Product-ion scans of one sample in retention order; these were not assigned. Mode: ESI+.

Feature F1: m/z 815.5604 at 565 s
#m/z | rel. int.
99.080 | 22
284.814 | 36
342.773 | 24
447.712 | 26
815.563 | 999

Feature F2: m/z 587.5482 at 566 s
#m/z | rel. int.
80.947 | 37
184.888 | 52
242.839 | 23
299.136 | 38
301.155 | 21
587.549 | 999

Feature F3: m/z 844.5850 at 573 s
#m/z | rel. int.
342.775 | 11
587.549 | 33
621.425 | 11
844.584 | 999

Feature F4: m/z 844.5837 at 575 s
#m/z | rel. int.
233.176 | 15
344.775 | 21
415.322 | 18
587.555 | 14
844.583 | 999

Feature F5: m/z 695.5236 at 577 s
#m/z | rel. int.
184.889 | 22
190.899 | 60
321.240 | 326
322.244 | 78
695.524 | 999

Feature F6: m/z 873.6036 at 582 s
#m/z | rel. int.
208.886 | 19
873.604 | 999

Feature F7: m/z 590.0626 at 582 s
#m/z | rel. int.
80.946 | 62
184.888 | 49
284.812 | 98
346.790 | 54
587.470 | 41
587.548 | 999
588.553 | 459
590.067 | 974

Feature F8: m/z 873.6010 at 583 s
#m/z | rel. int.
264.851 | 9
331.204 | 9
873.603 | 999

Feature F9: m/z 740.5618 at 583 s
#m/z | rel. int.
147.065 | 93
149.043 | 167
221.081 | 94
225.037 | 98
239.095 | 49
281.049 | 244
299.060 | 236
341.014 | 133
342.015 | 61
342.766 | 53
344.977 | 60
355.069 | 64
359.025 | 98
360.031 | 59
361.026 | 59
415.033 | 180
429.087 | 72
740.566 | 999

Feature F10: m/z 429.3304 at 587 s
#m/z | rel. int.
80.946 | 69
158.960 | 45
165.089 | 83
184.885 | 80
427.299 | 108
429.330 | 999

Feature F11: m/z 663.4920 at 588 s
#m/z | rel. int.
164.919 | 48
184.886 | 43
284.812 | 128
421.263 | 97
422.268 | 53
429.335 | 204
576.465 | 115
577.466 | 43
645.475 | 44
663.494 | 999

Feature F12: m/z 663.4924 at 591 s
#m/z | rel. int.
128.030 | 18
334.233 | 16
359.268 | 6
403.255 | 23
421.267 | 145
422.270 | 32
423.272 | 10
435.281 | 11
558.451 | 7
559.448 | 7
576.460 | 145
577.463 | 58
578.467 | 12
601.495 | 9
645.482 | 39
646.485 | 20
661.484 | 7
663.492 | 999

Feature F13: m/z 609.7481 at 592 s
#m/z | rel. int.
164.920 | 21
209.110 | 21
609.747 | 999

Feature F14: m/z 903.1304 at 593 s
#m/z | rel. int.
216.916 | 12
342.776 | 11
899.940 | 15
901.625 | 14
903.126 | 999

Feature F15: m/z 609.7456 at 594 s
#m/z | rel. int.
184.885 | 35
284.812 | 19
609.746 | 999

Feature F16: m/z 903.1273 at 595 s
#m/z | rel. int.
218.920 | 15
226.951 | 15
352.798 | 12
400.739 | 13
900.285 | 20
903.128 | 999

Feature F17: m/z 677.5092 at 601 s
#m/z | rel. int.
82.944 | 8
128.030 | 14
184.885 | 11
242.848 | 8
284.808 | 13
348.249 | 7
435.282 | 105
436.287 | 23
443.347 | 9
572.461 | 10
573.474 | 10
590.476 | 82
591.479 | 43
592.490 | 8
659.494 | 44
660.493 | 21
661.496 | 9
677.510 | 999

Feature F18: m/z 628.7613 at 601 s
#m/z | rel. int.
184.885 | 31
443.349 | 39
444.350 | 22
622.417 | 22
625.391 | 53
628.759 | 999

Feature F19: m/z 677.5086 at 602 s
#m/z | rel. int.
80.945 | 18
128.030 | 49
284.814 | 15
348.253 | 24
417.274 | 19
418.272 | 14
435.281 | 141
436.287 | 24
443.346 | 18
536.538 | 9
572.465 | 16
590.476 | 142
591.484 | 69
592.481 | 9
615.508 | 15
659.500 | 37
660.493 | 10
677.508 | 999

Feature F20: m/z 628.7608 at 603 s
#m/z | rel. int.
216.922 | 20
438.783 | 13
443.344 | 21
621.410 | 15
625.401 | 27
625.479 | 17
626.401 | 20
626.488 | 22
628.760 | 999

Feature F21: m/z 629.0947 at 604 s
#m/z | rel. int.
117.088 | 11
218.921 | 13
300.805 | 12
351.223 | 13
438.286 | 13
626.472 | 12
629.093 | 999

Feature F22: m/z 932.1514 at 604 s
#m/z | rel. int.
206.893 | 12
216.920 | 15
737.503 | 14
798.405 | 13
932.147 | 999

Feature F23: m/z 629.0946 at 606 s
#m/z | rel. int.
356.078 | 9
621.414 | 13
626.490 | 13
627.488 | 26
629.094 | 999

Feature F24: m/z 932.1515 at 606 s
#m/z | rel. int.
117.085 | 13
264.853 | 15
932.150 | 999

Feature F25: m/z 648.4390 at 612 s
#m/z | rel. int.
90.977 | 24
216.921 | 37
645.502 | 47
648.441 | 999

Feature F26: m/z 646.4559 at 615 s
#m/z | rel. int.
190.899 | 635
216.926 | 534
226.948 | 983
284.812 | 491
380.752 | 422
409.265 | 422
447.289 | 625
519.261 | 427
592.522 | 999
621.423 | 588
644.486 | 512

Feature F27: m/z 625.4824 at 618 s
#m/z | rel. int.
261.145 | 26
331.953 | 16
351.956 | 20
393.971 | 38
413.981 | 22
415.973 | 18
455.353 | 18
455.982 | 28
457.363 | 49
475.995 | 34
477.991 | 62
540.007 | 155
541.010 | 28
558.020 | 56
622.030 | 999
623.032 | 330
623.462 | 27
625.481 | 117

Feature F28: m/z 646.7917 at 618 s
#m/z | rel. int.
90.977 | 433
158.959 | 366
216.923 | 538
226.948 | 676
349.235 | 414
351.225 | 414
389.244 | 385
438.292 | 433
457.359 | 914
592.527 | 999

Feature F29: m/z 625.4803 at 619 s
#m/z | rel. int.
329.955 | 14
331.950 | 26
393.968 | 47
413.977 | 21
415.974 | 14
455.987 | 41
457.361 | 14
475.994 | 31
476.999 | 14
477.989 | 57
478.995 | 15
540.005 | 115
541.006 | 23
558.012 | 49
622.029 | 999
623.034 | 330
623.465 | 20
625.481 | 187

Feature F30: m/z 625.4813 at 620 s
#m/z | rel. int.
261.146 | 15
269.933 | 16
289.943 | 17
311.947 | 14
331.952 | 25
393.968 | 20
413.975 | 27
415.972 | 21
455.987 | 29
475.997 | 34
477.988 | 60
540.005 | 128
541.006 | 36
558.016 | 39
622.028 | 999
623.031 | 300
623.469 | 21
625.481 | 200

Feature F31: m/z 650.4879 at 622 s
#m/z | rel. int.
80.947 | 70
324.201 | 59
592.529 | 999
593.523 | 413
594.537 | 146
608.418 | 124
609.429 | 109
617.447 | 153
647.433 | 82
647.514 | 77
648.105 | 653
648.439 | 712
648.524 | 51
648.776 | 510
650.495 | 57

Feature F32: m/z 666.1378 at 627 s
#m/z | rel. int.
117.089 | 594
158.962 | 833
380.238 | 615
389.258 | 999
408.255 | 818
467.307 | 717
525.347 | 695
563.377 | 586
662.462 | 702
663.446 | 927

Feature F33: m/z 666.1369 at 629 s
#m/z | rel. int.
215.140 | 595
216.923 | 999
218.916 | 458
226.947 | 600
380.245 | 809
389.248 | 714
409.269 | 779
447.293 | 755
643.264 | 458
663.452 | 791

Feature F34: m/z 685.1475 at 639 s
#m/z | rel. int.
158.961 | 848
216.925 | 588
233.171 | 646
380.243 | 836
409.268 | 601
447.293 | 999
627.494 | 542
679.455 | 542
683.527 | 555

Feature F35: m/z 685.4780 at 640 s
#m/z | rel. int.
90.975 | 348
117.091 | 406
186.121 | 282
216.921 | 975
218.918 | 463
342.217 | 233
380.244 | 999
389.249 | 400
409.268 | 463
438.290 | 300
447.292 | 327
506.332 | 391
563.370 | 327
620.433 | 254
621.422 | 363
622.419 | 312
625.480 | 297

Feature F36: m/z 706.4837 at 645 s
#m/z | rel. int.
64.976 | 81
80.948 | 87
158.962 | 72
200.951 | 104
206.889 | 77
208.886 | 69
216.922 | 127
226.950 | 255
686.801 | 380
687.139 | 299
687.467 | 153
687.801 | 60
703.458 | 92
706.482 | 999

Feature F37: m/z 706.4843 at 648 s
#m/z | rel. int.
80.947 | 12
158.960 | 9
200.951 | 12
206.892 | 10
216.919 | 20
226.948 | 9
351.224 | 8
429.281 | 9
687.142 | 10
687.468 | 10
703.517 | 16
704.522 | 8
706.483 | 999

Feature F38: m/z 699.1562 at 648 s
#m/z | rel. int.
90.975 | 296
158.962 | 406
175.130 | 259
216.924 | 348
226.948 | 541
380.240 | 376
409.267 | 702
409.767 | 450
419.252 | 999
438.287 | 301
438.786 | 418
447.291 | 278
467.299 | 285
496.328 | 455
525.349 | 341
525.853 | 324
554.377 | 254
612.419 | 308

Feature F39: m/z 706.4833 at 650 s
#m/z | rel. int.
80.945 | 8
200.951 | 7
216.923 | 10
226.948 | 8
371.242 | 5
505.329 | 6
525.351 | 6
675.493 | 9
679.452 | 6
701.946 | 7
703.517 | 17
706.483 | 999

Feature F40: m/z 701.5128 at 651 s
#m/z | rel. int.
175.130 | 198
186.125 | 194
226.949 | 322
351.227 | 201
380.248 | 197
389.247 | 221
409.265 | 675
419.251 | 300
438.289 | 534
438.790 | 310
447.291 | 282
467.306 | 481
467.813 | 218
496.327 | 218
496.829 | 249
505.333 | 177
525.349 | 337
701.512 | 999

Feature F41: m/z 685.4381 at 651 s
#m/z | rel. int.
216.919 | 16
218.920 | 9
226.950 | 22
562.516 | 25
617.458 | 10
685.437 | 999

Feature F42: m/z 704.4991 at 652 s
#m/z | rel. int.
157.102 | 130
216.917 | 247
218.918 | 148
226.952 | 332
355.064 | 138
380.246 | 222
419.252 | 350
438.291 | 146
438.774 | 146
447.296 | 149
467.310 | 231
496.324 | 141
525.351 | 207
525.854 | 141
621.422 | 173
679.459 | 268
701.510 | 999
702.515 | 612

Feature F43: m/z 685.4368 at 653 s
#m/z | rel. int.
685.437 | 999

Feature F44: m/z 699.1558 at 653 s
#m/z | rel. int.
117.088 | 231
322.202 | 202
351.226 | 234
380.748 | 255
389.253 | 401
409.266 | 647
409.769 | 222
419.253 | 400
438.287 | 695
438.793 | 296
447.293 | 218
467.305 | 999
467.809 | 407
496.325 | 355
505.333 | 366
525.350 | 355
583.399 | 290
621.412 | 248

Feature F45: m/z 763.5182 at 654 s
#m/z | rel. int.
60.047 | 21
101.069 | 999
102.073 | 83
226.948 | 27
701.508 | 126
702.520 | 59
706.150 | 158
706.488 | 152
706.822 | 62
707.156 | 41
761.458 | 20

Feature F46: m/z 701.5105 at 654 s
#m/z | rel. int.
117.090 | 319
371.237 | 195
380.249 | 482
380.746 | 341
389.249 | 234
409.265 | 423
419.253 | 226
438.287 | 541
447.292 | 294
467.308 | 374
467.809 | 250
496.327 | 546
496.831 | 212
525.352 | 384
525.853 | 284
563.385 | 188
679.457 | 200
701.512 | 999

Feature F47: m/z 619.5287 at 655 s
#m/z | rel. int.
226.955 | 15
309.953 | 14
321.237 | 46
323.254 | 305
324.255 | 56
331.954 | 15
393.964 | 21
413.975 | 18
415.970 | 22
455.993 | 25
475.996 | 31
477.988 | 61
540.008 | 201
541.008 | 17
558.016 | 50
617.463 | 19
617.514 | 70
619.526 | 999

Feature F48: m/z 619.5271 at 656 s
#m/z | rel. int.
90.974 | 39
216.920 | 50
226.950 | 43
323.254 | 385
324.255 | 96
331.951 | 52
351.962 | 66
371.966 | 38
393.972 | 80
413.978 | 51
415.966 | 45
455.992 | 85
457.985 | 61
475.989 | 91
477.991 | 170
540.005 | 390
558.018 | 142
619.527 | 999

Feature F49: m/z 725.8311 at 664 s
#m/z | rel. int.
216.920 | 21
218.917 | 6
226.951 | 12
409.269 | 7
438.280 | 5
467.305 | 9
525.350 | 10
609.479 | 6
685.435 | 57
686.441 | 25
687.448 | 5
723.448 | 5
725.832 | 999

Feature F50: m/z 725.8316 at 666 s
#m/z | rel. int.
158.960 | 7
216.918 | 12
226.951 | 17
438.285 | 5
496.329 | 7
685.432 | 46
686.446 | 19
687.437 | 6
725.832 | 999

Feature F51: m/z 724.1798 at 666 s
#m/z | rel. int.
216.919 | 193
226.950 | 486
352.896 | 72
380.243 | 139
389.245 | 110
409.274 | 136
409.765 | 81
447.294 | 95
459.302 | 74
467.815 | 116
496.330 | 88
525.335 | 75
525.860 | 96
609.493 | 97
685.438 | 999
686.446 | 171
687.434 | 85

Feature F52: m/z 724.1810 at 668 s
#m/z | rel. int.
99.080 | 122
158.962 | 201
175.130 | 127
216.922 | 515
226.951 | 837
351.223 | 123
354.892 | 180
409.271 | 208
467.301 | 160
467.805 | 194
496.331 | 180
505.342 | 137
563.381 | 130
621.417 | 204
685.437 | 999
686.447 | 768
687.436 | 204
722.449 | 127

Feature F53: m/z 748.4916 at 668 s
#m/z | rel. int.
216.921 | 161
226.952 | 136
725.501 | 665
725.833 | 999
726.166 | 843
726.500 | 353
726.832 | 110
727.160 | 53
744.838 | 50
745.178 | 166

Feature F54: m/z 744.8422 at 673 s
#m/z | rel. int.
216.923 | 126
218.918 | 57
226.948 | 169
725.500 | 157
725.828 | 245
726.168 | 87
726.495 | 93
726.835 | 69
744.846 | 999

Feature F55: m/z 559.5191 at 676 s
#m/z | rel. int.
80.948 | 34
90.976 | 35
158.962 | 103
204.984 | 19
216.921 | 72
226.950 | 87
559.517 | 999

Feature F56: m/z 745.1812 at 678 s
#m/z | rel. int.
99.080 | 7
216.922 | 21
226.944 | 11
409.268 | 9
447.296 | 7
496.321 | 8
525.352 | 9
583.402 | 6
612.426 | 8
725.494 | 7
725.829 | 8
726.177 | 7
737.500 | 8
745.179 | 999

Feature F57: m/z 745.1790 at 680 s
#m/z | rel. int.
200.951 | 6
216.921 | 17
226.951 | 6
409.268 | 6
409.766 | 5
505.334 | 8
559.519 | 13
560.527 | 12
583.390 | 6
621.418 | 5
745.178 | 999

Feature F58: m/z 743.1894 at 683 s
#m/z | rel. int.
117.088 | 662
226.950 | 999
233.174 | 538
389.251 | 692
438.783 | 538
447.290 | 479
496.325 | 662
737.495 | 615

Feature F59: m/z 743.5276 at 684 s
#m/z | rel. int.
117.092 | 394
132.985 | 428
200.950 | 326
216.922 | 631
226.951 | 999
327.221 | 588
409.266 | 406
438.289 | 792
438.781 | 428
467.313 | 876
505.335 | 381
525.346 | 419
554.381 | 326
609.479 | 428
679.450 | 347
703.515 | 326
740.219 | 394
740.541 | 356

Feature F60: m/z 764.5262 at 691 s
#m/z | rel. int.
90.975 | 34
216.922 | 28
218.922 | 38
226.949 | 155
438.294 | 35
703.528 | 36
744.843 | 81
745.176 | 114
745.507 | 62
745.837 | 27
764.526 | 999

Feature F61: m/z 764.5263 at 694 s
#m/z | rel. int.
90.973 | 9
101.068 | 8
158.962 | 21
216.925 | 9
226.949 | 46
430.912 | 9
467.308 | 9
744.832 | 11
764.526 | 999

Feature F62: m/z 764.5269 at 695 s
#m/z | rel. int.
101.068 | 7
117.088 | 5
158.962 | 15
226.950 | 12
409.765 | 10
467.302 | 8
496.327 | 6
554.876 | 7
762.686 | 6
764.527 | 999

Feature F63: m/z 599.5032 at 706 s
#m/z | rel. int.
90.976 | 126
158.962 | 181
161.015 | 41
226.949 | 332
303.225 | 43
319.259 | 67
599.501 | 999

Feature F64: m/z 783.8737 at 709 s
#m/z | rel. int.
158.963 | 23
226.953 | 55
764.190 | 35
764.526 | 35
764.871 | 26
782.185 | 38
783.873 | 999

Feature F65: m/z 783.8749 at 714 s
#m/z | rel. int.
216.923 | 9
226.950 | 28
362.926 | 7
409.269 | 10
782.141 | 7
783.874 | 999

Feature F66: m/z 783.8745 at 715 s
#m/z | rel. int.
158.962 | 8
226.952 | 15
344.868 | 11
496.331 | 9
773.908 | 8
778.132 | 8
781.254 | 7
783.874 | 999

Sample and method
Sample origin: Homo sapiens
MS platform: maXis
Preparation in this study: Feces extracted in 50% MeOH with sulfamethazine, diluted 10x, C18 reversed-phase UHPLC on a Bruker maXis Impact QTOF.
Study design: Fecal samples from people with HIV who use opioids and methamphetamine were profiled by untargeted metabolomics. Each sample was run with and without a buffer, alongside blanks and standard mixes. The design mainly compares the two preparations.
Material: feces
Clinical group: HIV infection with opioid and methamphetamine addiction
Extract: 50% methanol
Treatment: no buffer
Method: C18 RP-UHPLC, Bruker maXis Impact
Data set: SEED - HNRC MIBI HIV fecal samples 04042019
